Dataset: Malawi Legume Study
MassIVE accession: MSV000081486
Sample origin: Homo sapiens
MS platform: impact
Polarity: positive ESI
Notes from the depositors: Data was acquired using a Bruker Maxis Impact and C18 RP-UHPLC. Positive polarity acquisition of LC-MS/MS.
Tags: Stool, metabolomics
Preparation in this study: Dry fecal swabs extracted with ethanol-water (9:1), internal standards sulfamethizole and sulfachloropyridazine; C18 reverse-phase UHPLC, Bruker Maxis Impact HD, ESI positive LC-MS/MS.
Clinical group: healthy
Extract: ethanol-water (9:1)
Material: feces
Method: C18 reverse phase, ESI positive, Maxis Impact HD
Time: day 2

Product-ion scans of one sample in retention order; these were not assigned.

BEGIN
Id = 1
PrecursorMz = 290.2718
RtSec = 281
#peak_mz	relative abundance
111.046	113
165.107	99
175.034	75
179.035	91
183.033	77
207.089	58
218.023	63
242.252	505
243.252	83
247.742	77
262.006	58
271.120	61
288.271	69
290.272	999
END

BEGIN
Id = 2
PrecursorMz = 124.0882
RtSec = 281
#peak_mz	relative abundance
79.053	58
84.959	41
116.969	43
122.036	52
124.088	999
END

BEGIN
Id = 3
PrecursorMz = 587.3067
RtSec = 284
#peak_mz	relative abundance
164.927	110
180.104	358
297.165	104
301.162	318
303.173	291
343.167	999
344.170	99
360.203	110
463.210	353
465.232	123
466.245	152
584.266	243
584.372	115
585.268	182
END

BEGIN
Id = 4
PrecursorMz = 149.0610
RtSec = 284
#peak_mz	relative abundance
96.022	52
105.034	377
106.003	28
149.059	999
END

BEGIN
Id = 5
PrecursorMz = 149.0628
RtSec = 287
#peak_mz	relative abundance
105.034	506
149.060	999
END

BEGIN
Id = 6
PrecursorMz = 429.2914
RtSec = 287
#peak_mz	relative abundance
97.104	73
139.039	78
197.019	68
205.088	75
223.132	70
287.227	68
299.079	87
312.113	70
336.194	73
371.969	75
387.238	87
390.027	73
413.320	75
429.286	999
END

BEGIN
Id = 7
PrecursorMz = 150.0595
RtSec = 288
#peak_mz	relative abundance
105.035	999
107.942	524
126.977	426
132.003	393
132.096	377
140.952	311
150.059	557
END

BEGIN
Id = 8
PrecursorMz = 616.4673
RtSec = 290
#peak_mz	relative abundance
117.093	629
208.961	568
225.929	646
245.937	655
246.923	999
248.919	491
254.930	482
285.953	680
413.979	896
431.257	491
475.993	482
478.006	775
558.018	612
616.473	861
END

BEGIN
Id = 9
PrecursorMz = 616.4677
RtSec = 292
#peak_mz	relative abundance
247.929	535
267.945	492
290.932	380
311.952	394
333.948	506
393.967	563
413.976	478
476.004	450
477.999	394
513.229	380
514.228	338
540.011	676
599.434	380
616.475	999
END

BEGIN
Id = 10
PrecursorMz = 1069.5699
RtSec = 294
#peak_mz	relative abundance
145.049	453
217.194	290
405.355	215
423.363	999
424.369	696
567.412	490
568.413	325
569.410	204
586.419	219
743.440	236
761.452	245
762.455	236
923.501	256
1069.570	386
END

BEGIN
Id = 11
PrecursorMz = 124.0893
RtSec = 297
#peak_mz	relative abundance
78.026	83
124.086	999
END

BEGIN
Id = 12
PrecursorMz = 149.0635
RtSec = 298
#peak_mz	relative abundance
105.035	999
130.053	116
132.002	116
END

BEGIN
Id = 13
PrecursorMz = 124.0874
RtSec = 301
#peak_mz	relative abundance
123.056	42
123.091	115
124.030	45
124.085	999
END

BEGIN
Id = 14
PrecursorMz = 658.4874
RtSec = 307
#peak_mz	relative abundance
100.975	80
117.091	999
174.130	95
175.132	433
211.048	80
234.072	86
238.978	83
291.102	116
291.183	86
337.160	83
339.027	86
343.163	101
469.550	92
536.238	92
END

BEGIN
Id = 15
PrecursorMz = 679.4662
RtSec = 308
#peak_mz	relative abundance
105.035	10
151.080	11
151.180	11
265.897	11
337.106	35
338.108	30
365.138	55
366.146	20
367.146	12
523.118	13
538.519	10
610.793	10
677.063	11
679.468	999
END

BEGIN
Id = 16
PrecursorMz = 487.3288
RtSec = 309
#peak_mz	relative abundance
99.993	81
121.098	78
149.100	73
162.115	301
202.086	76
282.098	94
316.139	112
346.719	97
431.241	99
447.241	76
460.219	78
466.074	73
485.273	94
487.331	999
END

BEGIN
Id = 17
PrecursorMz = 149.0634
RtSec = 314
#peak_mz	relative abundance
88.077	62
90.884	33
91.054	54
105.033	168
106.039	87
117.010	48
122.006	37
133.071	48
149.061	999
END

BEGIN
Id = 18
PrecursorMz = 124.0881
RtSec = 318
#peak_mz	relative abundance
83.062	45
124.088	999
END

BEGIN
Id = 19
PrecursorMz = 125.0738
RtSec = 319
#peak_mz	relative abundance
80.052	135
83.059	500
84.959	999
98.950	206
END

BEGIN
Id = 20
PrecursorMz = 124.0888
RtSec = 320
#peak_mz	relative abundance
84.047	67
102.972	34
109.041	44
117.022	65
124.087	999
END

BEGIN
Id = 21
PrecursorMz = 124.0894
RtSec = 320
#peak_mz	relative abundance
84.055	41
124.087	999
END

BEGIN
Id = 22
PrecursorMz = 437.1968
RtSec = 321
#peak_mz	relative abundance
121.099	116
140.017	113
147.123	86
231.169	116
255.319	133
297.135	113
299.261	239
383.340	159
399.320	146
417.990	106
420.362	106
435.099	123
435.162	186
437.201	999
END

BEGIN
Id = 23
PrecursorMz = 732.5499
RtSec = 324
#peak_mz	relative abundance
96.045	248
117.091	329
213.131	255
233.178	241
274.897	248
287.126	215
372.278	275
409.136	241
415.036	248
488.234	208
505.340	215
675.333	208
715.526	362
732.555	999
END

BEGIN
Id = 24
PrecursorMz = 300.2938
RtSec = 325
#peak_mz	relative abundance
82.943	65
111.081	130
153.097	104
157.105	71
161.956	84
201.004	65
236.982	78
240.077	91
244.011	75
281.223	62
282.213	65
282.281	999
283.285	97
285.063	68
END

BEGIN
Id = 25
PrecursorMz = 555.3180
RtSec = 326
#peak_mz	relative abundance
97.994	98
136.078	114
190.020	105
203.139	169
212.146	114
274.114	191
295.017	101
297.111	132
324.254	101
407.262	101
418.158	105
552.328	188
553.299	240
555.317	999
END

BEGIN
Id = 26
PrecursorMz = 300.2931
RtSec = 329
#peak_mz	relative abundance
131.072	61
170.056	92
205.125	71
215.137	74
234.919	82
240.230	71
252.283	64
253.265	69
259.062	74
281.175	82
282.281	999
283.227	66
283.283	135
300.293	102
END

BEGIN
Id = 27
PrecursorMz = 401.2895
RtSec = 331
#peak_mz	relative abundance
87.059	55
133.057	83
135.123	76
175.126	53
175.151	53
178.035	55
280.113	76
335.096	61
337.691	87
383.274	79
383.333	61
397.946	59
399.310	295
401.289	999
END

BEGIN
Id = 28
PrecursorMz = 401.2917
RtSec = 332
#peak_mz	relative abundance
123.038	45
133.061	238
156.088	77
200.798	78
256.871	56
258.948	88
275.155	49
295.083	50
303.078	50
358.054	47
376.081	56
399.247	116
399.310	129
401.288	999
END

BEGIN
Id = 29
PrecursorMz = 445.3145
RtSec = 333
#peak_mz	relative abundance
84.040	75
119.088	72
151.075	85
165.090	75
215.027	81
252.980	81
372.122	75
380.083	78
387.079	113
391.160	85
420.127	75
424.321	106
443.334	266
445.318	999
END

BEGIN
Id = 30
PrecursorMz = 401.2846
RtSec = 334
#peak_mz	relative abundance
132.056	283
133.059	324
134.062	214
149.026	165
149.049	179
195.033	179
221.060	193
293.018	193
305.060	172
325.113	186
337.990	179
353.708	172
399.188	241
399.312	999
END

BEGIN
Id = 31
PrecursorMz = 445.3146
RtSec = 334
#peak_mz	relative abundance
125.020	92
166.917	67
178.020	69
283.149	79
319.122	96
331.188	94
336.978	64
337.108	104
368.263	64
393.300	72
413.751	84
434.202	84
443.336	129
445.316	999
END

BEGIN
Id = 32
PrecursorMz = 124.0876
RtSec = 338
#peak_mz	relative abundance
99.948	40
124.087	999
END

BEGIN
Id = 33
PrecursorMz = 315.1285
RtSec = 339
#peak_mz	relative abundance
105.033	150
125.033	21
149.060	999
149.109	28
150.064	120
194.034	26
215.127	25
236.968	22
245.106	24
268.146	31
269.173	25
281.738	24
313.166	23
313.240	134
END

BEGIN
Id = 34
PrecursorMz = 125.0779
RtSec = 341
#peak_mz	relative abundance
83.061	627
84.042	209
84.961	999
116.971	511
END

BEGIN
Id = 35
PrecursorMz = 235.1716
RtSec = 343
#peak_mz	relative abundance
151.123	247
152.934	267
172.974	307
174.971	247
179.078	247
179.107	999
180.111	435
192.120	317
195.214	257
195.830	237
195.931	227
196.084	247
196.996	356
212.991	297
END

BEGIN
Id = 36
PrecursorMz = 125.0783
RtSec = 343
#peak_mz	relative abundance
83.062	999
84.961	874
107.061	624
122.025	781
END

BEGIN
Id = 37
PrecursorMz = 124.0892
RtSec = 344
#peak_mz	relative abundance
79.056	26
107.059	22
124.087	999
END

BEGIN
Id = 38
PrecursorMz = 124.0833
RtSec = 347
#peak_mz	relative abundance
83.065	999
END

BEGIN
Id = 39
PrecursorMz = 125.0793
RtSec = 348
#peak_mz	relative abundance
84.960	247
102.972	154
125.082	999
END

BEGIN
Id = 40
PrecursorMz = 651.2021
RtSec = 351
#peak_mz	relative abundance
178.091	25
195.978	35
245.042	26
316.118	29
319.068	25
337.016	29
337.064	120
337.107	999
338.031	31
338.111	191
385.115	23
508.518	33
623.304	25
649.387	27
END

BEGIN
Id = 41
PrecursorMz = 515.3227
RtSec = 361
#peak_mz	relative abundance
124.114	99
149.135	109
166.089	99
202.051	92
204.174	112
254.094	102
259.981	96
264.276	132
371.142	115
479.212	115
499.473	119
512.785	99
513.307	119
515.322	999
END

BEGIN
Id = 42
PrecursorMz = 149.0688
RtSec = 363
#peak_mz	relative abundance
95.048	144
105.015	156
105.034	999
110.078	175
133.041	131
134.074	106
END

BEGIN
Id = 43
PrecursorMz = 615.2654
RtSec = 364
#peak_mz	relative abundance
95.085	117
184.975	127
188.076	92
261.069	101
287.930	130
301.162	124
303.175	95
319.196	143
324.140	92
337.105	999
338.111	723
499.852	92
599.055	92
613.297	339
END

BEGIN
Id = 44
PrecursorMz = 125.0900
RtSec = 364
#peak_mz	relative abundance
83.060	799
84.940	828
84.958	514
102.970	771
120.986	999
END

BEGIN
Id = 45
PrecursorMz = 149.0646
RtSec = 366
#peak_mz	relative abundance
105.035	146
121.030	49
133.088	40
149.062	999
END

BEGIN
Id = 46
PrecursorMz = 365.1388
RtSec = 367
#peak_mz	relative abundance
136.935	41
177.032	40
193.083	41
210.963	39
243.105	72
275.161	159
276.720	60
284.165	57
298.162	55
328.650	43
335.116	44
350.327	36
363.179	63
365.139	999
END

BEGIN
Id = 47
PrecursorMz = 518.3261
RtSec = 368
#peak_mz	relative abundance
104.103	118
141.030	85
162.120	89
184.075	239
242.299	91
378.233	96
392.686	82
459.257	493
460.255	127
484.515	76
499.344	87
515.325	999
516.326	395
518.327	972
END

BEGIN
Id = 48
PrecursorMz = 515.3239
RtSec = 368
#peak_mz	relative abundance
86.096	75
104.100	70
107.088	47
146.981	69
224.991	49
272.869	46
313.289	52
333.213	46
337.119	64
350.333	51
459.207	75
459.249	170
513.281	52
515.325	999
END

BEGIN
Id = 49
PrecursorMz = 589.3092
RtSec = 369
#peak_mz	relative abundance
180.101	328
297.125	50
299.140	999
300.143	218
301.156	372
303.174	193
304.177	85
337.108	48
343.165	167
464.223	109
465.223	99
518.324	48
587.296	121
589.305	75
END

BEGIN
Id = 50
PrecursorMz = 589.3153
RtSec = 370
#peak_mz	relative abundance
180.103	154
211.126	122
240.138	76
257.131	73
297.126	82
299.141	999
300.143	205
301.155	352
303.169	388
343.162	138
344.176	88
464.218	148
587.291	90
589.313	118
END

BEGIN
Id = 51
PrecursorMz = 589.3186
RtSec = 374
#peak_mz	relative abundance
180.103	273
299.142	999
300.149	243
301.156	214
303.175	337
343.170	333
344.168	150
403.905	90
462.204	96
464.213	248
465.228	92
518.331	152
587.291	114
589.311	316
END

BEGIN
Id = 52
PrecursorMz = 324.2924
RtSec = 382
#peak_mz	relative abundance
81.070	190
91.055	166
123.120	227
149.141	121
185.154	154
220.941	125
265.255	150
283.139	117
283.265	251
287.174	117
293.182	182
306.166	125
306.279	142
324.297	999
END

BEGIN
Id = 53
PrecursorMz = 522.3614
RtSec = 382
#peak_mz	relative abundance
104.107	286
125.002	157
184.073	926
199.036	63
253.897	67
258.112	69
277.213	77
284.131	67
339.289	75
345.277	75
484.278	71
502.134	65
504.347	107
522.364	999
END

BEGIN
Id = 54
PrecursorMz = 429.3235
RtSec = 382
#peak_mz	relative abundance
85.029	165
93.072	64
126.031	68
160.041	73
165.092	62
226.950	58
229.127	81
235.032	62
279.061	66
316.139	56
350.285	73
357.293	79
427.371	118
429.322	999
END

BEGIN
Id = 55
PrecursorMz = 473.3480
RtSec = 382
#peak_mz	relative abundance
93.058	54
117.091	100
168.026	58
173.041	56
175.054	82
175.131	68
235.176	60
275.259	60
285.173	68
324.260	62
355.184	60
397.196	54
420.245	58
473.352	999
END

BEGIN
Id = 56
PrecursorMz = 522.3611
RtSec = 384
#peak_mz	relative abundance
86.099	34
104.107	187
184.076	645
214.044	39
257.142	39
291.173	37
310.916	48
337.108	67
339.293	67
384.705	34
461.263	38
504.346	52
519.332	46
522.364	999
END

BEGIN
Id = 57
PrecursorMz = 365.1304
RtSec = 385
#peak_mz	relative abundance
101.060	588
132.007	558
175.038	647
195.064	793
220.071	911
228.034	588
251.981	734
254.243	617
263.083	852
285.147	999
320.093	588
320.142	617
351.742	588
356.127	852
END

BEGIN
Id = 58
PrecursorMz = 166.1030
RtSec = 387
#peak_mz	relative abundance
80.948	69
84.960	82
98.061	90
106.029	164
120.084	82
123.039	142
124.009	90
124.089	999
125.070	267
143.989	82
145.052	207
END

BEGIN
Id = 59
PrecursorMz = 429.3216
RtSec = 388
#peak_mz	relative abundance
81.031	91
106.056	94
151.072	80
159.014	88
206.146	74
238.073	80
255.086	83
313.271	77
346.932	77
355.231	100
375.212	103
414.155	91
426.826	83
429.321	999
END

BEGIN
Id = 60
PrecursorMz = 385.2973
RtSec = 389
#peak_mz	relative abundance
85.083	53
113.028	75
125.032	70
160.064	60
216.127	60
227.183	58
296.304	58
327.249	73
347.192	58
359.307	78
373.222	63
383.099	58
383.228	63
385.300	999
END

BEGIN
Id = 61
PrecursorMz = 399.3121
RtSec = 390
#peak_mz	relative abundance
81.071	71
85.031	89
101.055	66
125.060	52
193.157	52
205.059	63
253.134	63
283.254	105
284.133	76
285.070	73
343.232	84
347.184	58
397.326	126
399.311	999
END

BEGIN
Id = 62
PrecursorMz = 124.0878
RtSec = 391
#peak_mz	relative abundance
82.063	29
113.963	17
114.972	36
124.088	999
END

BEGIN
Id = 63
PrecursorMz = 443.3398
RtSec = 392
#peak_mz	relative abundance
85.065	47
111.075	63
124.953	49
165.090	124
215.987	47
301.222	47
324.922	45
335.179	56
339.237	56
355.152	49
370.199	56
396.153	54
441.217	49
443.339	999
END

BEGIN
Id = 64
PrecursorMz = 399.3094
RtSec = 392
#peak_mz	relative abundance
85.029	91
112.957	55
197.018	57
219.064	57
267.126	63
273.127	67
324.350	50
329.293	50
338.133	73
385.117	55
397.213	52
397.315	48
397.351	83
399.314	999
END

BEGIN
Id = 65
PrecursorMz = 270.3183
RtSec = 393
#peak_mz	relative abundance
85.100	29
135.003	20
161.862	39
164.934	17
173.094	29
178.014	34
189.110	20
191.042	37
215.028	21
224.217	25
246.945	21
247.229	18
259.175	34
270.318	999
END

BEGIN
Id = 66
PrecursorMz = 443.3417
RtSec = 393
#peak_mz	relative abundance
97.108	64
98.985	58
100.108	47
112.073	56
137.138	42
155.017	119
165.092	111
215.989	35
227.134	45
313.031	40
336.101	48
435.667	43
441.334	48
443.340	999
END

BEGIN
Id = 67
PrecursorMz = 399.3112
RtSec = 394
#peak_mz	relative abundance
158.915	41
171.119	28
175.995	34
189.034	24
211.039	41
242.892	52
262.929	82
338.167	44
341.069	23
341.263	31
350.274	37
375.983	34
399.313	999
END

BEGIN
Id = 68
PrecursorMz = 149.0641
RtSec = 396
#peak_mz	relative abundance
77.041	246
95.050	178
105.034	999
106.038	203
END

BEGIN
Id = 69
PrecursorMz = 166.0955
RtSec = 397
#peak_mz	relative abundance
83.061	85
84.959	79
107.063	57
124.057	71
124.087	999
125.070	55
125.091	79
125.987	134
126.070	52
162.008	76
END

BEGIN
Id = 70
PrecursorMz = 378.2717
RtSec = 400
#peak_mz	relative abundance
101.074	245
123.120	311
125.135	283
131.062	188
169.202	226
177.116	217
195.126	999
217.090	264
227.160	151
227.198	207
302.094	170
337.124	433
359.268	170
378.276	603
END

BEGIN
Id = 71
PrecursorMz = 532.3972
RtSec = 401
#peak_mz	relative abundance
120.967	163
136.046	136
144.092	174
164.008	315
174.026	157
222.127	179
249.155	157
316.987	147
324.711	174
332.047	201
389.209	168
450.017	201
530.875	152
532.398	999
END

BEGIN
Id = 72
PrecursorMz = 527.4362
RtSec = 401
#peak_mz	relative abundance
89.061	135
133.084	284
177.120	196
265.169	102
283.178	152
327.205	999
342.305	115
469.273	105
509.405	264
509.447	115
524.386	112
524.426	115
525.365	450
527.438	268
END

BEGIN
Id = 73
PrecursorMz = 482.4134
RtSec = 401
#peak_mz	relative abundance
89.058	145
104.109	405
124.998	128
133.085	115
162.113	135
177.116	206
184.072	162
283.177	999
284.179	189
341.310	128
385.175	125
421.230	128
465.402	206
482.406	290
END

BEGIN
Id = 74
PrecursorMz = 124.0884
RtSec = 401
#peak_mz	relative abundance
83.062	104
107.060	32
124.088	999
END

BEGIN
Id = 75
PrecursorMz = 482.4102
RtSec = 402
#peak_mz	relative abundance
89.060	263
104.109	167
128.109	71
131.072	74
133.089	301
177.113	105
273.081	69
283.177	999
284.179	114
337.104	406
339.283	80
465.376	194
466.385	112
480.337	147
END

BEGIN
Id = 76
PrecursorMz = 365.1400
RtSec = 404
#peak_mz	relative abundance
80.948	109
92.018	61
97.062	56
114.065	44
155.097	42
159.117	65
202.054	42
244.115	59
305.141	44
330.251	44
349.145	36
360.248	50
363.303	56
365.140	999
END

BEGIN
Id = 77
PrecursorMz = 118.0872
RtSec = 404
#peak_mz	relative abundance
103.957	34
118.088	999
END

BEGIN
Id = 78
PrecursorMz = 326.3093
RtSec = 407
#peak_mz	relative abundance
81.034	90
87.984	69
97.101	110
105.033	79
137.099	96
165.168	79
208.979	96
271.104	76
279.230	93
309.279	127
310.284	83
317.189	100
324.777	79
326.307	999
END

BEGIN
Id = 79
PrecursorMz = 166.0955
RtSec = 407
#peak_mz	relative abundance
80.949	36
95.048	60
109.094	45
124.089	658
125.069	82
126.074	56
149.072	85
150.073	129
151.011	58
166.099	999
END

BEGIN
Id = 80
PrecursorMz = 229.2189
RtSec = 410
#peak_mz	relative abundance
83.085	81
89.058	83
103.078	79
105.033	98
117.091	263
121.088	62
125.098	68
135.044	66
163.137	68
173.146	64
205.017	64
209.202	60
210.150	60
229.219	999
END

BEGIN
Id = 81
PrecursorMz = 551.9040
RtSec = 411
#peak_mz	relative abundance
85.033	298
86.105	288
101.102	355
117.093	999
129.068	307
155.110	298
169.034	307
186.133	317
187.150	432
215.149	461
234.179	432
337.106	461
540.904	451
543.378	327
END

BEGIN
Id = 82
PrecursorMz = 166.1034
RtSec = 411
#peak_mz	relative abundance
84.042	48
84.954	58
107.061	78
120.075	44
121.080	37
124.066	55
124.087	925
125.077	44
125.090	58
126.035	65
151.021	74
166.100	999
END

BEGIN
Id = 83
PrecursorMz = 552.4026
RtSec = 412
#peak_mz	relative abundance
81.030	522
117.094	999
140.962	659
144.104	568
175.150	522
215.143	795
250.084	613
282.171	522
294.968	522
341.109	568
370.962	522
516.315	726
543.365	545
550.310	590
END

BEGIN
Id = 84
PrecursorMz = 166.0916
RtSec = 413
#peak_mz	relative abundance
81.040	59
110.071	52
123.094	121
124.059	64
124.087	999
125.070	68
125.090	130
125.991	61
126.071	66
148.074	73
148.088	82
149.073	98
151.003	55
162.008	52
END

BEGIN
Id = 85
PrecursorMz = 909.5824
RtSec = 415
#peak_mz	relative abundance
87.045	999
163.109	461
200.950	384
203.052	397
256.130	781
256.827	384
455.111	384
489.953	410
555.116	551
599.508	397
751.508	410
864.584	397
903.732	397
905.637	653
END

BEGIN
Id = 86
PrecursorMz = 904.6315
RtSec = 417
#peak_mz	relative abundance
87.043	928
133.092	222
182.111	222
203.128	206
360.698	246
389.161	246
412.169	270
502.922	222
604.797	222
667.077	270
681.418	222
838.482	254
863.586	317
904.641	999
END

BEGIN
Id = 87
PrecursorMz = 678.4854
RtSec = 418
#peak_mz	relative abundance
164.013	128
167.196	120
184.070	494
211.103	124
317.066	159
337.108	571
365.137	999
537.495	404
538.504	521
539.532	136
540.526	124
552.271	136
578.716	124
587.860	144
END

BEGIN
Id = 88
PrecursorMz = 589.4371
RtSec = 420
#peak_mz	relative abundance
90.977	52
186.072	62
343.169	243
344.175	62
392.213	54
411.330	52
412.346	51
431.733	52
440.916	56
442.196	56
586.368	56
587.388	74
587.456	56
589.436	999
END

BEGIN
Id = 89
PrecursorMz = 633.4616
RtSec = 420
#peak_mz	relative abundance
131.084	91
159.062	73
191.097	82
271.319	79
304.077	94
323.163	126
350.317	120
416.243	73
426.135	85
495.492	120
557.370	82
628.361	88
631.399	126
633.462	999
END

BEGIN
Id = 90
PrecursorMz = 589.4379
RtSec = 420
#peak_mz	relative abundance
123.084	46
179.106	43
180.106	76
198.990	46
262.939	52
299.145	44
327.090	52
343.174	125
412.314	43
447.159	47
469.255	62
561.428	52
587.307	44
589.434	999
END

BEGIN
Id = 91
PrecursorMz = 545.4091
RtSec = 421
#peak_mz	relative abundance
111.083	68
162.109	65
173.126	98
215.092	79
237.147	84
278.070	73
322.229	71
337.066	84
446.108	73
481.091	87
510.161	73
514.177	79
543.372	171
545.407	999
END
